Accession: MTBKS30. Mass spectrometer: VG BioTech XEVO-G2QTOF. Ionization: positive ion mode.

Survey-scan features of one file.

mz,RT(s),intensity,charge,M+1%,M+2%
794.547,723,3.8e2,1,52,-
705.474,723,3.7e2,-,-,-
111.019,723,2.9e2,-,-,-
207.156,723,2.4e2,-,-,-
485.365,723,2.0e2,-,-,-
326.382,723,1.9e2,-,-,-
516.357,723,1.8e2,-,-,-
235.136,723,1.8e2,-,-,-
505.308,723,1.6e2,-,-,-
574.413,723,1.3e2,-,-,-
151.097,723,1.2e2,-,-,-
596.512,723,3.0e2,1,34,-
574.424,723,2.4e2,-,-,-
351.183,723,2.3e2,-,-,-
321.144,723,2.0e2,-,-,-
707.502,723,1.8e2,-,-,-
816.629,723,1.5e2,-,-,-
515.868,723,1.4e2,-,-,-
236.964,724,3.4e2,-,-,-
794.531,724,3.3e2,-,-,-
526.329,724,2.2e2,-,-,-
640.534,724,2.2e2,-,-,-
552.481,724,1.8e2,-,-,-
482.286,724,1.4e2,-,-,-
530.402,724,1.4e2,-,-,-
525.221,724,4.5e2,-,-,-
838.585,724,3.2e2,-,-,-
816.644,724,2.0e2,1,50,-
284.336,724,1.8e2,-,-,-
485.376,724,1.4e2,-,-,-
485.358,725,2.6e2,-,-,-
337.215,725,2.1e2,-,-,-
548.332,725,1.8e2,-,-,-
103.957,725,1.5e2,-,-,-
247.114,725,1.5e2,-,-,-
234.964,725,4.7e2,-,-,-
573.410,725,4.4e2,-,-,-
351.195,725,3.4e2,-,-,-
135.077,725,2.9e2,-,-,-
684.559,725,1.9e2,-,-,-
233.082,725,1.9e2,-,-,-
251.182,725,1.3e2,-,-,-
552.497,725,1.3e2,-,-,-
114.091,725,1.2e2,-,-,-
224.160,727,3.8e2,-,-,-
182.188,727,2.8e2,-,-,-
138.093,727,1.3e2,-,-,-
661.460,728,2.7e2,-,-,-
369.202,728,2.2e2,-,-,-
677.472,728,1.4e2,-,-,-
235.180,728,3.3e2,-,-,-
349.184,728,3.2e2,-,-,-
347.183,728,2.0e2,-,-,-
441.262,728,1.3e2,-,-,-
383.182,728,1.3e2,-,-,-
100.076,728,1.2e2,-,-,-
529.394,730,2.4e2,-,-,-
207.161,730,2.3e2,-,-,-
233.078,730,2.1e2,-,-,-
149.023,730,1.7e2,-,-,-
200.166,730,1.6e2,-,-,-
231.100,731,2.9e2,-,-,-
353.211,731,2.4e2,-,-,-
526.234,731,1.8e2,-,-,-
705.499,731,1.8e2,-,-,-
321.134,731,1.3e2,-,-,-
150.935,731,1.3e2,-,-,-
171.149,731,4.0e2,-,-,-
354.411,731,3.9e2,-,-,-
381.164,731,2.8e2,-,-,-
565.158,731,2.1e2,-,-,-
153.132,731,2.1e2,-,-,-
273.162,731,2.0e2,-,-,-
573.413,731,1.6e2,-,-,-
189.051,731,1.4e2,-,-,-
277.106,731,1.3e2,-,-,-
367.188,732,3.9e2,-,-,-
365.167,732,3.7e2,-,-,-
254.156,732,3.3e2,-,-,-
242.278,732,1.7e2,-,-,-
129.113,732,1.6e2,-,-,-
229.142,732,1.3e2,-,-,-
815.525,732,4.0e2,-,-,-
189.962,732,1.9e2,-,-,-
816.506,732,1.9e2,-,-,-
187.123,732,1.6e2,-,-,-
353.194,732,1.5e2,-,-,-
289.148,733,3.6e2,-,-,-
526.223,733,2.6e2,-,-,-
135.080,733,2.3e2,-,-,-
224.164,733,4.9e2,-,-,-
367.195,733,2.4e2,-,-,-
351.201,733,2.2e2,-,-,-
284.334,733,2.2e2,-,-,-
124.087,735,4.3e2,-,-,-
136.022,735,2.2e2,-,-,-
170.101,735,1.4e2,-,-,-
381.169,736,2.5e2,-,-,-
187.126,736,2.2e2,-,-,-
169.088,736,1.5e2,-,-,-
143.125,736,3.1e2,-,-,-
182.188,736,2.6e2,-,-,-
815.502,737,3.3e2,-,-,-
182.191,737,2.8e2,-,-,-
129.066,737,2.0e2,-,-,-
273.166,737,1.9e2,-,-,-
363.163,737,1.7e2,-,-,-
235.135,737,1.6e2,-,-,-
60.044,737,1.6e2,-,-,-
379.143,737,1.4e2,-,-,-
140.107,737,1.4e2,-,-,-
142.099,737,1.9e2,-,-,-
337.210,737,1.6e2,-,-,-
100.073,737,1.5e2,-,-,-
135.084,737,1.4e2,-,-,-
191.959,737,1.4e2,-,-,-
252.219,737,1.3e2,-,-,-
381.180,737,1.2e2,-,-,-
351.192,738,4.5e2,-,-,-
365.160,738,2.2e2,-,-,-
207.158,738,1.9e2,-,-,-
112.084,738,1.6e2,-,-,-
236.141,739,2.7e2,-,-,-
526.231,739,2.3e2,-,-,-
86.079,739,2.2e2,-,-,-
354.406,739,4.4e2,-,-,-
353.205,739,2.1e2,-,-,-
135.078,739,2.0e2,-,-,-
236.964,740,3.9e2,-,-,-
242.283,740,2.5e2,-,-,-
338.344,740,2.0e2,-,-,-
233.076,740,2.9e2,-,-,-
231.097,740,2.6e2,-,-,-
809.547,740,1.3e2,-,-,-
207.153,741,2.0e2,-,-,-
111.089,741,1.4e2,-,-,-
633.434,741,1.4e2,-,-,-
121.063,743,2.2e2,-,-,-
427.154,743,1.7e2,-,-,-
229.139,743,1.4e2,-,-,-
275.127,744,1.6e2,-,-,-
102.074,744,2.5e2,-,-,-
185.137,744,1.3e2,-,-,-
115.087,744,1.3e2,-,-,-
399.197,745,2.2e2,-,-,-
367.196,745,2.1e2,-,-,-
200.161,745,1.9e2,-,-,-
154.141,745,1.8e2,-,-,-
170.099,746,2.0e2,-,-,-
251.184,746,2.0e2,-,-,-
336.205,746,1.5e2,-,-,-
317.134,746,1.2e2,-,-,-
525.215,746,4.4e2,-,-,-
236.139,746,1.8e2,-,-,-
399.186,746,1.8e2,-,-,-
391.287,746,1.5e2,-,-,-
102.070,746,1.4e2,-,-,-
721.485,746,1.3e2,-,-,-
207.161,747,3.4e2,-,-,-
369.199,747,1.5e2,-,-,-
233.082,747,2.5e2,-,-,-
363.155,748,2.8e2,-,-,-
354.410,748,4.8e2,-,-,-
231.101,748,2.8e2,-,-,-
135.079,748,2.7e2,-,-,-
560.086,748,1.7e2,-,-,-
385.197,748,1.5e2,-,-,-
290.146,748,1.3e2,-,-,-
537.166,749,4.9e2,-,-,-
538.161,749,2.7e2,-,-,-
170.095,749,2.7e2,-,-,-
569.353,749,2.6e2,-,-,-
121.066,749,2.2e2,-,-,-
200.121,749,1.9e2,-,-,-
102.090,749,1.7e2,-,-,-
140.105,749,1.3e2,-,-,-
354.404,750,3.5e2,-,-,-
367.188,750,2.7e2,-,-,-
537.179,750,2.2e2,1,48,-
116.107,750,1.6e2,-,-,-
242.279,750,1.5e2,-,-,-
171.151,752,3.4e2,-,-,-
353.214,752,2.3e2,-,-,-
565.152,752,1.6e2,-,-,-
70.065,752,1.5e2,-,-,-
335.200,752,3.8e2,-,-,-
187.122,752,1.4e2,-,-,-
517.298,752,1.2e2,-,-,-
536.160,753,4.9e2,-,-,-
284.328,753,2.6e2,-,-,-
233.074,753,1.9e2,-,-,-
122.925,753,1.7e2,-,-,-
527.231,753,1.3e2,-,-,-
541.210,753,1.2e2,-,-,-
246.117,753,1.9e2,-,-,-
142.100,753,1.8e2,-,-,-
355.414,753,1.6e2,-,-,-
537.150,753,1.5e2,-,-,-
235.180,753,1.3e2,-,-,-
409.175,753,1.2e2,-,-,-
273.112,753,1.2e2,-,-,-
429.238,754,1.7e2,-,-,-
200.131,755,4.3e2,-,-,-
383.185,755,2.1e2,-,-,-
558.086,755,3.3e2,-,-,-
103.955,755,2.6e2,-,-,-
231.097,755,2.3e2,-,-,-
365.177,755,2.3e2,-,-,-
235.184,755,1.9e2,-,-,-
202.182,755,1.8e2,-,-,-
169.087,755,1.4e2,-,-,-
809.529,755,1.2e2,-,-,-
236.148,756,2.4e2,-,-,-
391.284,756,2.0e2,-,-,-
367.200,756,1.7e2,-,-,-
353.208,756,2.0e2,-,-,-
121.062,756,1.9e2,-,-,-
200.166,756,1.9e2,-,-,-
226.178,756,1.3e2,-,-,-
170.099,757,2.1e2,-,-,-
236.960,757,4.1e2,-,-,-
103.133,757,1.4e2,-,-,-
428.999,757,1.4e2,-,-,-
135.081,758,2.6e2,-,-,-
103.129,758,2.0e2,-,-,-
111.092,760,2.8e2,-,-,-
526.234,760,2.0e2,-,-,-
251.183,760,1.6e2,-,-,-
273.170,760,2.2e2,-,-,-
525.215,761,2.1e2,-,-,-
275.129,761,1.8e2,-,-,-
351.185,762,2.3e2,-,-,-
170.095,762,1.5e2,-,-,-
236.963,762,4.6e2,-,-,-
236.143,762,3.2e2,-,-,-
363.154,762,2.6e2,-,-,-
365.170,762,2.6e2,-,-,-
233.080,763,2.7e2,-,-,-
207.155,763,2.4e2,-,-,-
88.111,763,1.8e2,-,-,-
252.220,763,1.7e2,-,-,-
429.237,763,1.5e2,-,-,-
129.065,763,1.5e2,-,-,-
275.989,763,1.5e2,-,-,-
171.147,763,4.4e2,-,-,-
367.183,763,2.4e2,-,-,-
229.140,763,2.0e2,-,-,-
114.090,763,1.2e2,-,-,-
353.203,764,2.3e2,-,-,-
102.091,764,1.7e2,-,-,-
121.063,765,2.4e2,-,-,-
349.189,765,1.9e2,-,-,-
149.023,765,1.6e2,-,-,-
369.194,765,1.2e2,-,-,-
354.932,768,3.8e2,-,-,-
117.959,769,2.5e2,-,-,-
180.002,770,3.0e2,-,-,-
137.964,770,2.9e2,-,-,-
236.957,770,2.4e2,-,-,-
183.962,770,1.9e2,-,-,-
153.990,770,1.5e2,-,-,-
143.983,770,1.4e2,-,-,-
166.988,771,1.4e2,-,-,-
128.952,771,2.9e2,-,-,-
130.493,772,3.0e2,-,-,-
166.983,772,2.2e2,-,-,-
179.990,772,2.2e2,-,-,-
109.523,772,1.9e2,-,-,-
153.959,772,1.8e2,-,-,-
196.998,772,1.2e2,-,-,-
140.953,772,4.0e2,-,-,-
130.967,772,3.1e2,-,-,-
200.974,772,2.3e2,-,-,-
181.982,772,1.5e2,-,-,-
341.903,772,1.4e2,-,-,-
286.907,772,1.4e2,-,-,-
91.500,773,3.5e2,-,-,-
125.963,773,2.7e2,-,-,-
124.956,773,2.6e2,-,-,-
183.965,773,2.4e2,-,-,-
108.961,773,1.8e2,-,-,-
168.995,773,1.8e2,-,-,-
102.010,774,3.2e2,-,-,-
172.955,774,4.4e2,-,-,-
176.951,774,2.9e2,-,-,-
184.969,774,1.9e2,-,-,-
193.000,774,1.4e2,-,-,-
284.913,774,4.6e2,-,-,-
144.985,774,1.7e2,-,-,-
113.960,774,1.2e2,-,-,-
160.984,775,4.2e2,-,-,-
284.907,775,3.5e2,-,-,-
258.889,775,2.9e2,-,-,-
356.839,775,2.1e2,-,-,-
243.886,776,2.3e2,-,-,-
242.881,776,2.0e2,-,-,-
313.908,776,1.4e2,-,-,-
143.040,776,3.2e2,-,-,-
147.930,776,1.8e2,-,-,-
354.848,776,1.3e2,-,-,-
167.996,777,3.6e2,-,-,-
140.950,777,2.7e2,-,-,-
213.887,777,1.7e2,-,-,-
110.522,777,2.6e2,-,-,-
146.978,777,2.2e2,-,-,-
109.522,777,1.4e2,-,-,-
140.993,778,1.6e2,-,-,-
274.860,778,1.5e2,-,-,-
102.013,778,4.5e2,-,-,-
188.957,778,1.9e2,-,-,-
202.953,778,1.8e2,-,-,-
253.911,778,1.5e2,-,-,-
283.907,779,1.4e2,-,-,-
280.920,779,1.3e2,-,-,-
149.928,780,1.7e2,-,-,-
108.958,780,1.4e2,-,-,-
186.979,781,3.6e2,-,-,-
169.963,781,3.2e2,-,-,-
115.966,781,1.6e2,-,-,-
230.944,781,1.5e2,-,-,-
131.928,781,1.3e2,-,-,-
169.967,781,5.0e2,-,-,-
180.991,781,2.2e2,-,-,-
96.960,782,2.8e2,-,-,-
131.967,782,2.1e2,-,-,-
137.986,782,1.4e2,-,-,-
183.961,782,1.3e2,-,-,-
153.012,782,1.3e2,-,-,-
287.887,784,1.9e2,-,-,-
139.986,784,1.6e2,-,-,-
142.957,784,1.6e2,-,-,-
147.968,785,2.6e2,-,-,-
111.967,785,2.0e2,-,-,-
88.511,785,1.2e2,-,-,-
154.966,786,4.4e2,-,-,-
187.962,786,1.3e2,-,-,-
186.990,786,1.2e2,-,-,-
147.971,786,2.5e2,-,-,-
111.984,787,2.6e2,-,-,-
275.888,787,1.7e2,-,-,-
144.984,788,1.4e2,-,-,-
142.961,788,4.4e2,-,-,-
183.988,788,3.0e2,-,-,-
236.946,788,1.9e2,-,-,-
195.989,789,2.6e2,-,-,-
258.885,789,2.1e2,-,-,-
128.972,789,2.0e2,-,-,-
172.977,790,1.3e2,-,-,-
186.984,791,2.9e2,-,-,-
172.957,791,2.4e2,-,-,-
137.988,791,1.4e2,-,-,-
303.893,791,1.2e2,-,-,-
169.962,792,3.3e2,-,-,-
137.964,792,1.7e2,-,-,-
200.971,792,1.4e2,-,-,-
149.932,792,1.3e2,-,-,-
96.961,793,4.5e2,-,-,-
139.965,793,4.0e2,-,-,-
258.889,793,3.1e2,-,-,-
140.995,793,2.2e2,-,-,-
145.954,794,1.8e2,-,-,-
112.956,794,1.7e2,-,-,-
169.996,794,1.4e2,-,-,-
147.972,795,2.1e2,-,-,-
275.892,795,1.6e2,-,-,-
236.936,795,1.4e2,-,-,-
182.959,795,2.9e2,-,-,-
180.989,795,2.2e2,-,-,-
114.970,795,1.9e2,-,-,-
187.958,795,1.5e2,-,-,-
109.024,796,1.5e2,-,-,-
135.942,796,1.3e2,-,-,-
258.880,796,2.6e2,-,-,-
145.927,796,2.6e2,-,-,-
128.968,796,1.7e2,-,-,-
131.970,797,1.5e2,-,-,-
110.520,798,1.9e2,-,-,-
202.953,798,2.9e2,-,-,-
187.954,798,2.0e2,-,-,-
160.969,798,1.9e2,-,-,-
303.878,798,1.5e2,-,-,-
102.011,798,1.5e2,-,-,-
125.968,798,1.4e2,-,-,-
159.971,800,4.2e2,-,-,-
158.001,800,3.6e2,-,-,-
193.930,800,2.5e2,-,-,-
172.982,800,1.7e2,-,-,-
241.888,800,1.6e2,-,-,-
163.937,801,2.9e2,-,-,-
145.931,801,2.3e2,-,-,-
161.968,801,1.7e2,-,-,-
183.992,801,1.3e2,-,-,-
182.962,802,3.3e2,-,-,-
140.996,802,1.8e2,-,-,-
114.966,802,1.7e2,-,-,-
145.952,803,1.7e2,-,-,-
184.962,803,1.6e2,-,-,-
146.936,803,1.4e2,-,-,-
149.925,804,1.2e2,-,-,-
111.019,804,3.5e2,-,-,-
